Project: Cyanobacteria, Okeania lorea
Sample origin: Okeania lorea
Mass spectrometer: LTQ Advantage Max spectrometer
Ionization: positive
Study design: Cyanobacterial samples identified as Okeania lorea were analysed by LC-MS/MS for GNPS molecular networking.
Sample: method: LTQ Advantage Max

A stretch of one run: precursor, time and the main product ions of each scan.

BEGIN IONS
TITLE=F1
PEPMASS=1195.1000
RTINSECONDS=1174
620.426 336
635.348 531
642.404 589
676.427 369
753.602 428
822.863 572
823.467 227
983.697 149
1047.581 894
1049.472 999
1050.082 182
1065.738 182
1071.945 248
1134.997 367
1135.807 463
1143.247 250
1154.398 373
1157.850 732
1161.455 423
1164.060 456
1175.999 314
1177.283 171
END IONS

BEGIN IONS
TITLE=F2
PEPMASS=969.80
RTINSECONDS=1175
822.902 193
823.682 999
824.638 356
END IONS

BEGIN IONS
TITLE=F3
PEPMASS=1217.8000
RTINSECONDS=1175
773.659 177
774.678 43
919.586 999
920.712 296
1071.168 112
1071.789 913
1072.722 460
END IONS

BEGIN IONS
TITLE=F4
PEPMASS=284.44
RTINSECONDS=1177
87.886 999
101.874 299
240.210 61
END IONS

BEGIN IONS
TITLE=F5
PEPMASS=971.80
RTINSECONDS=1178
823.883 235
824.701 999
825.678 264
END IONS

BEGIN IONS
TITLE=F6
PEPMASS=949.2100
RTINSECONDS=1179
483.521 71
533.613 84
535.168 40
565.292 123
681.476 64
691.312 64
730.463 46
742.577 72
772.543 70
843.127 42
873.322 42
889.470 58
905.717 136
916.994 184
917.689 999
919.387 87
920.033 119
922.044 102
930.395 102
END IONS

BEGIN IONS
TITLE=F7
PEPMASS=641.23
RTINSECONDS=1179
503.237 127
514.362 209
554.247 160
557.345 216
558.156 351
563.643 227
564.297 245
565.222 157
567.324 999
568.562 318
581.408 952
582.307 799
583.278 186
594.541 148
596.443 268
597.497 425
604.494 146
608.207 448
609.308 744
622.518 403
623.378 427
624.425 202
END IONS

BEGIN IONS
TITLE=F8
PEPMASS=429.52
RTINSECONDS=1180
170.843 122
179.042 215
199.200 307
206.813 358
218.130 138
220.989 119
232.170 459
254.917 87
301.282 944
315.376 495
358.145 635
360.190 217
370.274 488
399.346 526
401.142 416
411.350 999
412.712 135
413.427 123
414.769 70
END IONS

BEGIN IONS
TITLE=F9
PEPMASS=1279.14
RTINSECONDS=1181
977.619 71
978.644 302
979.632 260
980.756 95
1016.648 67
1057.633 109
1129.876 99
1131.262 597
1131.943 859
1133.001 280
1159.771 95
1217.696 999
1218.936 814
1219.827 755
1220.912 135
1242.703 100
1245.722 200
1246.809 73
1249.197 73
1251.410 65
1259.475 196
1262.255 65
END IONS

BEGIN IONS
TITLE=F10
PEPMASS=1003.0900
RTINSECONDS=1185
434.989 66
503.532 67
602.755 67
647.797 74
724.415 299
725.468 78
738.206 99
843.564 42
854.943 133
855.674 999
856.570 523
857.864 54
943.154 53
969.734 87
984.314 352
1001.570 113
END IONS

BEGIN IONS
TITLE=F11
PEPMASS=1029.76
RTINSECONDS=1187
881.963 276
882.759 999
883.704 295
884.760 43
END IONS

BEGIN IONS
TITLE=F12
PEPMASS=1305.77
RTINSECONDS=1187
1157.805 586
1158.808 999
1159.831 386
1160.841 84
END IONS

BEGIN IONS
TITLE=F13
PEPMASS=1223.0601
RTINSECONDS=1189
554.599 262
612.051 479
617.628 353
920.539 457
922.780 303
923.581 360
978.414 389
1043.310 400
1058.224 669
1062.880 277
1074.766 999
1075.523 591
1106.720 541
1148.017 322
1158.976 346
1159.926 311
1163.308 319
1166.025 361
1187.664 363
1189.224 727
1203.263 772
1204.490 839
END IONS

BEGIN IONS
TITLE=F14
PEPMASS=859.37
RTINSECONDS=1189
539.492 63
552.335 52
570.308 47
571.289 80
634.651 95
666.851 111
667.651 50
680.448 43
681.541 42
699.265 120
730.139 73
762.203 51
763.363 60
776.154 44
794.303 340
795.423 259
808.425 64
826.204 425
827.390 999
840.605 62
841.552 43
END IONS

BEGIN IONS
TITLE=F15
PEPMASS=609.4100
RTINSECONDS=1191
515.352 42
531.342 250
559.253 106
577.304 76
591.234 999
END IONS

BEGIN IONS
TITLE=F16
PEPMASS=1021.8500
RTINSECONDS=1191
475.435 153
483.495 254
502.457 182
539.330 108
547.566 86
557.236 403
606.393 230
608.177 263
611.412 290
650.158 180
681.380 132
742.191 947
743.036 286
791.814 144
885.592 921
892.802 999
893.640 108
956.112 563
985.445 97
987.846 607
988.550 693
989.899 47
END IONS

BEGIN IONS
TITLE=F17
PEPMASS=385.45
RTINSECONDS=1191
122.845 235
188.173 343
228.100 296
258.864 999
328.975 384
330.939 479
352.193 733
354.305 733
357.097 412
358.151 215
367.161 834
368.202 100
371.330 381
END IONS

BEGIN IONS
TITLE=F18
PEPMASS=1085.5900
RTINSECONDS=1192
937.827 210
938.722 999
939.716 789
1027.742 40
END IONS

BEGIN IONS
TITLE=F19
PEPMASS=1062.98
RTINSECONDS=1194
372.197 151
485.103 199
498.769 431
547.835 87
589.479 195
731.310 125
840.689 246
874.929 84
894.677 240
915.838 999
927.405 154
975.773 190
995.990 400
1003.299 517
1011.715 285
1018.513 95
1019.115 73
1025.591 657
1030.704 146
1032.101 241
1045.323 236
1047.371 316
END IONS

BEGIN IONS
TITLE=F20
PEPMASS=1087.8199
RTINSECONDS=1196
939.818 228
940.722 999
941.714 282
942.705 58
1028.717 89
END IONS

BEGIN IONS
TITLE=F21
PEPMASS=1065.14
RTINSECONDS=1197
481.464 86
535.330 85
545.184 124
809.580 128
848.532 175
849.904 107
917.885 130
918.543 143
919.338 164
937.713 156
943.883 128
979.393 287
990.014 130
990.757 111
991.549 164
993.100 108
1021.542 107
1028.453 89
1033.884 999
1035.132 92
1046.589 263
1047.292 359
END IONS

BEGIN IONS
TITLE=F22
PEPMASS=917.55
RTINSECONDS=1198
607.350 63
639.291 236
756.314 44
770.290 44
820.417 60
852.209 77
853.318 92
883.980 125
884.834 159
885.531 999
END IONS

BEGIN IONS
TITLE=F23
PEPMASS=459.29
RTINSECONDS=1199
131.141 42
298.783 116
332.039 86
362.144 49
391.096 48
395.314 69
401.222 117
417.175 83
423.741 81
430.492 351
431.450 599
432.457 173
441.306 155
444.272 999
445.456 746
447.023 63
453.155 182
END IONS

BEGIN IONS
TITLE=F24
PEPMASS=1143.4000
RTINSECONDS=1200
995.741 999
996.732 597
997.741 276
END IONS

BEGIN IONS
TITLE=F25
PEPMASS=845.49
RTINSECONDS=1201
424.669 383
481.224 307
539.196 440
556.066 291
557.316 499
566.156 364
587.776 297
588.787 292
619.485 355
621.529 394
653.424 310
662.183 289
684.114 400
685.344 367
719.470 804
786.421 421
794.378 445
809.480 413
812.190 999
813.427 408
815.118 360
815.971 467
END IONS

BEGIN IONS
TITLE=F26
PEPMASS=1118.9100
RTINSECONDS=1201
971.070 123
971.720 999
972.749 502
973.758 205
1085.538 51
1100.406 43
END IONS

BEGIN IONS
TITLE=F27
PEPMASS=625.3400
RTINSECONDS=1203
521.316 259
537.566 229
538.303 999
565.201 603
566.287 81
581.272 545
593.174 41
607.262 951
END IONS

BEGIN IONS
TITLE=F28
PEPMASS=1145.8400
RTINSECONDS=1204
997.977 227
998.794 999
999.764 304
1000.803 52
1086.087 61
1086.754 270
END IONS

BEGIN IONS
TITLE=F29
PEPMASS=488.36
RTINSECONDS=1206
248.943 102
275.001 100
280.997 56
346.776 40
375.706 129
395.792 41
401.222 85
417.231 48
419.408 109
428.314 96
432.338 44
442.260 55
445.484 113
446.351 179
458.193 54
460.490 637
470.331 92
472.152 149
473.296 999
474.363 182
END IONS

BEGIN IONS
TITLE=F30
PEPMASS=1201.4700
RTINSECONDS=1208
1053.745 999
1054.780 557
1055.707 993
1056.409 41
1141.850 298
1142.715 570
1143.865 343
END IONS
